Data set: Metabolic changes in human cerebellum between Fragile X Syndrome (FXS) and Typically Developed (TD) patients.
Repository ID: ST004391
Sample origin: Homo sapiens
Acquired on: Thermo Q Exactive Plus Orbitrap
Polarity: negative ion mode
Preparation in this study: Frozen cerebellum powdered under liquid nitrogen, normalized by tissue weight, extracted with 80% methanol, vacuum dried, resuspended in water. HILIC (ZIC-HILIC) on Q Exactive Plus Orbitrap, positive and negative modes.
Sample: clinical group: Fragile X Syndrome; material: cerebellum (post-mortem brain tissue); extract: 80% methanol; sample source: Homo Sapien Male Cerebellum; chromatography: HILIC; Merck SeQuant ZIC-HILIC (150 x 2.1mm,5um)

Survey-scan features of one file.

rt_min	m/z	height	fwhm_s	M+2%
1.72	155.070	1.9e4	16	-
1.75	160.051	4.3e4	6	-
1.75	110.043	2.8e4	6	-
1.75	72.008	2.5e4	48	-
1.75	242.104	2.4e4	4	-
1.75	251.105	2.3e4	10	-
1.77	130.086	2.2e4	19	-
1.82	903.646	4.2e4	10	-
1.82	140.071	3.3e4	54	-
1.82	132.899	2.2e4	7	-
1.82	159.918	2.2e4	12	-
1.82	130.050	2.1e4	7	-
1.85	806.548	1.8e5	10	17
1.85	216.853	1.7e5	16	-
1.85	892.620	1.1e5	13	-
1.85	918.636	6.8e4	12	-
1.85	822.543	4.1e4	10	-
1.85	916.659	3.5e4	6	-
1.85	886.610	3.2e4	7	-
1.85	439.126	2.5e4	9	-
1.85	113.060	2.0e4	19	-
1.85	93.016	1.9e4	10	-
1.85	485.283	4.3e4	7	-
1.85	465.305	2.2e4	9	-
1.87	834.531	1.3e5	12	-
1.87	878.604	7.6e4	9	-
1.87	883.536	6.7e4	10	-
1.87	902.642	6.6e4	12	-
1.87	932.652	4.7e4	12	-
1.87	861.552	3.9e4	9	-
1.87	217.854	3.7e4	18	-
1.87	770.536	3.4e4	10	-
1.87	233.917	3.3e4	13	-
1.87	394.772	2.8e4	13	-
1.87	425.110	2.8e4	12	-
1.87	122.024	2.2e4	31	-
1.87	406.777	2.2e4	12	-
1.89	835.536	1.5e5	10	-
1.89	857.521	8.6e4	9	25
1.89	810.529	6.7e4	10	-
1.89	760.515	6.7e4	12	-
1.89	812.546	4.9e4	9	-
1.89	838.560	4.4e4	12	-
1.89	416.761	4.2e4	9	-
1.89	863.566	3.8e4	10	-
1.89	744.521	3.2e4	12	-
1.89	314.079	3.2e4	12	-
1.89	279.164	3.1e4	9	-
1.89	909.552	3.0e4	6	-
1.89	303.233	2.9e4	11	-
1.89	309.174	2.8e4	10	-
1.89	337.133	2.6e4	7	-
1.89	862.476	2.5e4	13	-
1.89	380.761	1.8e4	9	-
1.90	392.762	9.1e4	8	-
1.90	299.159	2.1e4	10	-
1.90	353.201	2.0e4	10	-
1.90	407.785	2.0e4	9	-
1.92	105.045	1.2e5	13	-
1.92	907.640	1.0e5	15	-
1.92	108.019	8.0e4	6	-
1.92	814.562	6.8e4	12	-
1.92	149.046	5.9e4	6	-
1.92	146.071	5.9e4	10	-
1.92	884.539	4.6e4	9	-
1.92	93.008	4.4e4	6	-
1.92	241.057	4.3e4	11	-
1.92	152.046	3.7e4	6	-
1.92	87.618	3.5e4	13	-
1.92	411.094	3.5e4	9	-
1.92	228.089	3.1e4	3	-
1.92	166.040	2.9e4	12	-
1.92	113.035	2.9e4	6	-
1.92	809.520	2.6e4	10	-
1.92	772.551	2.6e4	9	-
1.92	133.059	2.5e4	6	-
1.92	808.514	2.4e4	9	-
1.92	894.627	2.4e4	12	-
1.92	213.143	2.3e4	22	-
1.92	99.044	1.9e4	13	-
1.92	279.233	4.5e4	12	-
1.92	301.218	2.2e4	9	-
1.92	315.076	2.0e4	11	-
1.94	816.578	5.9e4	15	-
1.94	269.132	5.7e4	6	-
1.94	920.651	4.6e4	16	-
1.94	297.047	3.8e4	10	-
1.94	309.153	3.5e4	9	-
1.94	110.975	2.7e4	21	-
1.94	227.238	2.5e4	4	-
1.94	91.930	2.0e4	15	-
1.94	447.064	1.8e4	7	-
1.95	255.247	1.9e4	180	-
1.97	313.079	1.3e5	12	-
1.97	225.186	2.4e4	11	-
1.97	437.241	9.8e4	9	-
1.97	248.080	9.7e4	8	-
1.97	252.074	3.5e4	6	-
1.97	373.046	2.2e4	11	-
1.99	213.186	1.5e5	10	-
